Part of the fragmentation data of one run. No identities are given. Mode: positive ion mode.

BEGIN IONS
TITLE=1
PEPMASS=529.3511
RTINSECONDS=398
529.3464 88
527.3348 41
511.7745 40
509.3983 49
508.0038 53
505.7257 41
484.3108 46
473.3574 49
473.3228 43
473.1844 39
431.1639 42
420.9834 39
414.2883 36
413.2687 65
402.2462 46
397.1471 37
386.2060 51
377.2457 38
367.2201 39
361.6906 44
355.2196 40
315.1911 38
304.6815 51
283.0822 37
279.1391 47
265.1693 47
263.1661 53
233.1049 100
221.1499 57
195.1229 50
195.1035 46
188.9822 40
165.0972 41
158.0800 35
133.0876 49
111.0473 48
END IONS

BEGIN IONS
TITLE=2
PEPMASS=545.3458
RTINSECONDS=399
545.3427 100
543.2971 21
543.2620 20
529.3764 34
520.1237 18
490.5651 31
459.6819 20
429.3043 24
429.2693 20
417.2555 22
392.1356 18
387.2648 25
361.2295 32
352.7596 22
343.2659 19
343.2265 47
341.2064 32
335.1743 23
330.2103 18
326.2414 18
304.1543 19
291.2411 24
253.1182 21
251.0728 18
232.1407 18
225.1102 22
183.1079 21
180.1140 22
175.0884 19
168.9639 20
155.1171 25
147.1168 44
131.0634 18
103.0375 26
97.0961 19
81.0858 26
END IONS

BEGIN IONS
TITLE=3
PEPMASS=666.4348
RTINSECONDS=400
666.4261 80
664.4561 23
663.4518 17
651.6093 20
635.4567 19
631.8887 31
628.4146 16
598.3790 16
511.3156 19
495.3007 17
439.2757 22
374.3667 19
359.2596 17
353.2625 29
319.2272 16
310.1956 24
289.2596 25
284.1768 21
283.1757 17
281.2487 22
250.1600 17
215.1794 17
201.1501 17
198.9597 16
189.1543 16
188.1004 23
187.1447 20
185.2160 18
185.0829 17
184.0745 100
173.1315 17
140.0684 16
131.1066 20
99.0925 25
98.9837 23
97.1039 20
END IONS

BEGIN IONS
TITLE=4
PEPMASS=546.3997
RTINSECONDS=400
546.4000 95
544.3864 30
544.3280 25
543.3359 20
539.2842 25
529.3726 100
526.5038 20
526.4354 29
489.3283 19
404.2460 19
385.1607 30
379.2211 31
371.2154 38
367.1513 19
343.2249 50
329.2029 19
304.8341 19
301.2385 20
291.2358 28
289.1785 19
274.2148 19
239.1378 20
227.1758 19
209.1179 23
205.0883 19
203.1734 22
199.0999 26
176.1183 24
166.0871 22
163.1184 22
149.1346 21
143.1080 27
133.0852 42
121.0641 21
114.0632 21
89.0579 19
END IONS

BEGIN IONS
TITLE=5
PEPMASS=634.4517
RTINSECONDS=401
634.4485 100
617.4255 47
614.3524 39
584.4030 37
555.4131 31
531.1805 33
490.1686 31
483.0207 38
468.3704 32
459.4515 30
444.2269 34
413.2448 39
403.2474 31
395.1487 39
390.1970 40
331.2151 32
292.2406 35
291.2279 31
285.0017 40
273.2253 43
270.2433 36
247.2020 31
245.1420 32
211.1220 33
200.1476 44
197.1301 36
191.1033 34
177.1302 40
164.8979 32
163.1184 37
133.0868 74
123.0444 35
121.1050 32
121.0678 37
89.0598 47
87.0414 42
END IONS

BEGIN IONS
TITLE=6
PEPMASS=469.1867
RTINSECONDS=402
469.1916 48
458.3066 18
457.8003 14
432.2133 15
402.1308 46
401.1777 20
401.1212 100
385.1248 28
371.3231 14
370.7411 16
347.1369 14
324.6707 16
304.1753 17
303.2122 16
303.1615 17
297.0373 37
269.0381 15
259.1985 13
236.1016 15
235.0970 79
233.1233 16
219.0962 15
217.0871 43
205.1597 38
199.1282 14
199.0769 31
177.1157 14
171.1144 16
150.0246 18
149.0219 71
147.1121 16
136.0765 15
133.0848 36
132.0302 16
89.0586 16
85.0995 17
END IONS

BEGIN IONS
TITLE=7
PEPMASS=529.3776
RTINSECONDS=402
525.2827 91
523.8548 54
523.3427 71
521.8605 52
521.3535 56
516.5395 52
512.3642 57
473.3014 53
440.2600 58
415.3332 56
413.2668 80
377.2420 53
345.2049 52
341.2103 52
336.2607 58
334.2907 60
316.2156 71
302.1470 56
283.1693 64
266.2000 54
257.2466 62
253.1405 52
225.1193 54
221.1422 85
217.0852 52
210.1211 66
186.1183 52
177.1128 89
176.0974 56
166.0899 53
144.0777 56
143.1034 56
137.0592 55
131.0735 56
101.0975 51
89.0574 100
END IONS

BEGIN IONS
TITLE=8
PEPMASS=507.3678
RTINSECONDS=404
502.3297 58
501.8328 51
501.3311 100
498.8541 65
491.3231 49
477.2584 56
434.4439 47
417.2365 62
414.7603 66
406.2382 52
385.2575 51
379.7715 47
298.1553 54
294.7086 51
276.1532 59
232.1349 59
229.1941 70
227.1582 68
221.1409 56
199.1227 61
189.1223 46
177.1187 61
177.0908 47
170.2015 49
168.0788 47
167.1343 47
166.0899 50
137.0941 46
133.0890 84
125.0995 50
124.0788 62
117.1132 53
111.0725 47
107.0834 52
95.0833 59
89.0585 59
END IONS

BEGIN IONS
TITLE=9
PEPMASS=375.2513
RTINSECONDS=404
375.2501 100
357.2396 25
346.3078 19
346.2782 42
342.2246 35
339.2888 24
339.2632 24
337.3070 24
335.2219 38
331.7296 44
326.3458 33
326.2452 35
325.1438 20
321.2305 27
305.2477 19
301.2872 23
299.1826 42
294.3095 29
281.2425 26
279.1958 27
275.0525 28
267.2877 27
267.2292 31
259.2593 20
233.1597 30
233.0444 22
195.0481 46
187.0416 24
185.0729 28
183.2115 36
169.1994 32
137.0988 34
133.0831 22
121.1030 39
113.1316 30
105.0776 29
END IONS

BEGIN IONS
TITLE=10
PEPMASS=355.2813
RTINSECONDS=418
355.2834 100
349.3180 4
341.1660 5
339.3398 4
339.2592 4
338.3410 11
332.3016 4
331.3058 3
324.3375 3
322.2893 3
320.1586 6
318.2939 3
315.8373 4
313.2036 4
312.2580 5
307.8893 5
306.8437 4
303.0667 4
300.2010 4
271.1363 3
255.2067 4
251.0886 3
226.2540 4
207.1261 5
158.0175 4
149.1371 4
147.0831 5
139.1125 4
117.0765 3
END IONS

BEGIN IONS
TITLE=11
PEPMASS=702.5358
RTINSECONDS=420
702.5350 100
700.5123 11
686.5114 17
685.5005 11
660.4899 12
654.4241 10
636.4147 9
615.9450 9
588.3219 10
540.3978 9
459.2687 9
445.2300 11
412.2112 9
387.2812 11
385.2378 9
367.2659 9
365.1735 9
361.2182 10
329.2538 10
327.2225 10
311.2507 11
309.1045 10
303.2156 11
295.2343 10
253.0708 9
247.1196 10
242.1015 9
216.8011 11
203.0551 10
183.2088 11
175.1727 9
145.1008 10
141.1635 11
138.1318 9
134.0940 10
133.0858 22
END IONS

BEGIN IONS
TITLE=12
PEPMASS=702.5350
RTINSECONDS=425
702.5378 100
700.3726 8
699.8156 11
699.4468 9
686.5100 14
685.5071 28
626.3990 12
569.3868 9
465.4110 10
459.2785 11
414.2720 8
403.2530 9
399.1979 8
398.3246 8
375.2867 9
359.3804 10
359.2485 10
355.2792 10
355.2206 8
321.2494 9
317.2874 10
273.1795 9
249.1079 10
217.1026 11
209.1279 9
177.1131 11
155.1072 8
147.1168 12
143.1081 10
135.0995 10
133.0866 22
131.0748 11
127.1467 8
121.1116 12
120.9585 8
87.0462 10
END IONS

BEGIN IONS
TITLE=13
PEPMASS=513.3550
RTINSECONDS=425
513.3566 100
511.7681 8
511.4327 7
511.3393 16
497.2938 7
493.2810 8
484.8708 8
457.2854 10
455.3532 8
455.3129 12
453.3353 8
452.1983 7
439.3550 7
435.3763 7
413.2555 7
398.2708 7
397.2716 14
389.2671 7
377.2224 7
352.8304 7
342.2537 7
328.2085 7
318.2088 7
312.2544 7
301.8358 9
289.1748 26
273.2057 9
262.1544 8
237.1377 9
225.1639 8
223.1548 7
217.1231 8
211.1625 8
189.1763 8
177.0880 7
155.1097 9
END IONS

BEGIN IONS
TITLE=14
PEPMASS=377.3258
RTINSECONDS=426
377.3308 51
375.3637 14
375.2752 19
375.2290 16
363.2991 22
358.2884 18
351.1410 16
343.2253 24
337.8729 15
324.2946 21
320.3686 26
317.2874 20
314.6654 15
309.1743 21
303.2466 28
299.1239 22
297.1844 17
291.1563 21
289.2733 20
278.1469 15
269.0780 22
263.1274 16
249.0358 19
217.1964 13
211.1452 19
203.2023 17
203.1825 21
195.1217 100
183.2060 17
177.1092 19
170.0950 21
157.1266 26
149.0546 13
133.0871 23
120.9563 17
107.0697 17
END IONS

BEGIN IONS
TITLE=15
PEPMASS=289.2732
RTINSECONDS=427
287.3122 32
220.2157 21
183.2060 38
178.1637 31
141.1623 49
136.1228 32
116.0549 22
108.9166 24
107.0685 100
99.1143 27
END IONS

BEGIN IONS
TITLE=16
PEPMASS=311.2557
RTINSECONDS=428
311.2563 100
309.3212 19
309.2354 21
309.1953 22
296.3283 10
292.1953 23
286.9114 8
273.1993 38
263.2339 17
261.2476 22
259.2400 14
235.1338 16
229.1940 26
226.1165 23
177.1648 15
169.0854 15
113.0950 19
109.1014 28
101.0614 21
END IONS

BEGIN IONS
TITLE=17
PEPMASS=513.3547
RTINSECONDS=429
513.3558 100
511.4105 9
511.3366 15
456.3084 9
455.3381 14
443.3018 9
440.2933 10
439.2761 21
436.3624 9
398.2876 17
397.2702 15
351.2678 13
311.3595 9
298.1895 9
290.1938 9
289.1775 15
263.9472 11
260.1531 9
233.0747 9
228.1299 10
227.2360 9
217.1965 10
207.1234 9
205.1995 11
201.1587 10
191.1777 9
184.2111 9
177.1225 13
157.1208 9
147.0735 11
135.0927 8
133.0852 9
107.0883 9
103.0756 10
101.0595 10
89.0599 10
END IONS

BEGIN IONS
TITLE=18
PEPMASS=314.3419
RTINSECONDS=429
314.3407 100
312.2511 14
310.7529 18
305.3622 16
298.2650 10
297.2428 33
296.3281 14
285.1699 8
281.2437 19
279.2256 9
275.1975 7
268.2570 12
235.2010 14
234.1990 10
231.2058 7
231.1847 17
227.2300 26
227.1880 11
224.9224 13
215.1213 14
211.0471 14
206.1945 11
176.1000 12
175.1516 20
173.1369 14
170.1106 17
163.1439 9
161.0962 15
149.0619 10
139.1102 14
129.1248 15
125.0973 21
115.9564 14
111.1140 14
97.1000 16
93.0682 14
END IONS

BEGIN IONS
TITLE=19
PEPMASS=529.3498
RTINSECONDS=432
529.3503 100
527.4315 25
526.4262 43
509.4048 23
452.3233 34
451.3192 54
435.3728 42
411.2509 20
397.2680 27
335.2943 19
331.2189 20
330.2211 29
329.2141 27
298.6804 20
283.1556 21
240.1534 21
235.1375 27
228.1297 20
225.1596 22
224.1329 19
221.1173 21
219.1461 21
210.1151 22
207.1146 21
199.1196 25
197.1301 23
191.2160 21
191.1797 31
189.1571 38
184.1220 20
165.0895 19
163.0778 20
133.0835 42
105.0714 21
104.0692 20
91.0634 23
END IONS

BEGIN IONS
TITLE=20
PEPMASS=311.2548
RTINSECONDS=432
311.2539 100
309.2453 8
293.2359 4
291.7026 13
277.1762 3
276.0191 6
275.1248 6
269.2410 18
269.1986 7
261.2667 5
233.2324 9
220.2127 10
209.1250 9
205.2051 10
204.1783 9
203.1768 7
199.0130 2
198.8841 13
187.9887 4
187.0169 3
177.0536 11
171.1440 11
167.1778 9
146.1491 8
123.1217 9
121.1007 8
109.1034 10
97.1019 13
END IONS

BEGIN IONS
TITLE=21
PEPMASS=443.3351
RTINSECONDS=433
443.3362 100
441.3303 16
427.3747 16
407.3138 11
385.1675 12
379.2988 9
366.2722 13
359.3579 11
355.1982 9
308.8144 14
296.2941 11
287.6932 11
281.2456 9
279.2255 9
271.2084 11
263.1306 12
255.2131 9
255.1337 9
239.1903 13
217.1847 9
217.1349 12
209.1539 12
195.1396 11
195.1118 12
161.1340 13
161.0936 10
160.1211 13
154.9340 10
151.0930 11
145.1247 13
136.1193 13
119.0877 22
114.9205 10
97.0628 12
95.0859 11
87.0396 15
END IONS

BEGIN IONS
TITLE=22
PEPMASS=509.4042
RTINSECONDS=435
509.4077 88
507.5109 40
507.4034 53
473.3745 59
455.3273 38
431.3124 36
377.3243 37
359.7384 37
335.2397 37
271.2601 51
256.2335 100
255.2385 41
247.2101 40
231.2208 46
227.1724 39
209.1530 93
189.1872 40
179.1069 38
175.1513 67
163.1108 42
143.1040 64
139.0750 40
135.1159 55
133.0862 71
125.0955 36
124.0787 36
123.1186 37
123.0799 42
120.0920 43
99.0767 36
97.1000 60
91.0539 46
90.9799 48
89.0594 51
85.1018 51
81.0714 38
END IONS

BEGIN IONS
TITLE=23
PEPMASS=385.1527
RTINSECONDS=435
385.1512 97
383.3681 59
383.3370 46
383.2775 43
377.2533 47
373.1062 42
371.2960 47
365.3214 74
357.4008 54
353.7646 51
351.3085 42
349.3216 44
348.3562 71
347.2625 46
345.2206 100
343.2068 86
323.2571 53
319.2308 53
297.2118 48
274.0377 68
273.0305 79
271.8995 46
245.1483 46
237.1407 57
229.1608 49
214.1979 66
191.1363 68
175.1226 43
171.1466 48
157.0992 46
144.0752 49
141.0937 62
121.0591 58
110.1066 48
98.0583 43
96.0859 52
END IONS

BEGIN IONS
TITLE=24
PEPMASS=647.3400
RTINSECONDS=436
647.3398 100
645.3825 22
645.2209 13
644.2518 14
590.3339 19
543.4008 41
527.3921 24
502.3826 13
457.3363 14
449.1343 13
393.6880 15
381.2253 15
379.2715 21
370.2318 15
361.2255 15
359.2302 15
352.2182 16
345.2169 13
337.1205 19
311.2961 15
300.1354 15
288.2462 17
288.1281 19
283.2526 13
283.1723 16
269.2899 21
239.1747 14
231.1785 14
219.1078 14
215.1328 15
166.1307 16
161.0986 17
147.1143 13
123.1305 19
95.0869 17
89.0579 13
END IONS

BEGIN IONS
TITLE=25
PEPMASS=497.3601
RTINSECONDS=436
497.3596 100
495.3443 14
479.3578 6
472.7821 6
457.8296 8
447.3245 11
438.3105 6
429.3164 7
423.1724 6
421.2933 6
410.3564 6
384.7344 7
362.2161 7
359.2220 7
343.3394 6
341.6581 7
335.1924 8
324.7170 6
307.8020 6
283.1958 6
273.1794 7
265.0721 7
261.2153 6
259.1502 7
251.2334 7
227.0620 6
218.1906 6
217.1231 6
183.1306 7
181.0837 6
175.1499 6
159.0988 7
148.0345 8
135.9396 6
123.0379 6
107.0861 6
END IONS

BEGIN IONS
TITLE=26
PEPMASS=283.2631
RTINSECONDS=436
283.2649 100
267.2679 34
249.1549 33
237.2173 43
233.2414 55
219.2096 64
217.1934 30
189.1352 26
177.1647 25
171.1414 30
163.1461 19
157.1241 26
149.1322 32
137.1317 38
137.0963 20
109.1028 28
83.0832 41
81.0697 38
80.9480 25
END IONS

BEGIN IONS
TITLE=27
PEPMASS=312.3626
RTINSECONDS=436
312.3631 100
310.3603 4
305.7303 3
297.2381 5
295.2781 5
276.1148 3
273.1925 2
265.2210 3
265.0559 3
264.8650 2
253.2035 4
251.1956 4
207.1776 4
203.1201 4
197.2306 4
195.1756 4
194.0468 5
191.1830 3
177.1620 4
175.0331 4
170.0353 2
141.1267 3
125.0994 4
111.9688 3
111.1206 6
111.0808 4
107.0902 4
98.1055 5
97.1000 4
95.0873 5
END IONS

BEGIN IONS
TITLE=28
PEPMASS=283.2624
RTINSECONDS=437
268.1689 37
244.2404 25
241.2052 50
237.2222 91
220.2186 56
219.2120 30
213.1808 47
205.0058 58
190.0523 47
177.1621 51
165.1253 40
163.1540 41
157.1291 29
153.1304 40
152.1308 60
149.1346 52
143.1057 51
138.1318 48
135.8469 5
135.1156 84
125.1015 60
122.1003 32
115.0739 27
111.0829 28
107.0841 59
99.1143 45
97.1020 100
96.0879 34
93.0701 55
85.1031 51
END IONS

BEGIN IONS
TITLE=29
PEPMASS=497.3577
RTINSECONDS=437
497.3608 100
495.3994 13
495.3544 59
495.2957 16
494.3545 17
483.3662 20
480.3508 18
479.3368 21
478.8531 16
478.3269 16
477.8444 14
466.2047 15
444.3486 21
443.3309 13
431.1639 17
429.2095 13
427.3170 13
323.2643 19
280.1663 15
277.1763 13
273.1762 15
267.1802 20
260.1561 17
259.1619 24
229.2090 16
219.1373 22
194.1217 13
193.1562 14
191.1446 16
183.1387 14
171.1077 14
155.1443 15
137.9286 16
119.0823 17
97.0980 21
95.0501 22
END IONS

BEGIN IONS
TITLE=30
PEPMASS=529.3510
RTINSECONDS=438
529.3506 100
527.3802 30
527.3318 37
510.3723 22
442.3268 24
389.1808 23
387.2402 29
355.2281 26
343.2401 22
343.2158 27
335.1852 25
329.2057 88
327.2345 23
325.1256 22
323.2643 23
319.1823 23
308.2242 24
293.2087 22
285.1395 23
241.1558 25
236.1438 29
235.1185 33
215.1329 24
199.1533 24
188.1496 23
184.1652 22
163.1083 24
159.0212 35
157.0818 22
154.9166 22
135.1111 23
123.0423 27
120.0659 22
115.0803 32
95.0443 29
89.0561 26
END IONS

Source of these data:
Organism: Homo sapiens
Acquired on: maXis
Study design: Skin swabs from a single volunteer were collected at psoriasis lesions and at nearby healthy skin to compare skin metabolites. The design is a pilot observational comparison of lesional versus healthy skin, with blanks and empty swabs.
Extract: ethanol-water (1:1)
Method: C18 reverse phase, ESI positive, maXis
Material: skin swab
Clinical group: healthy
Study: Metabolites of psoriasis vs healthy skin Pilot study
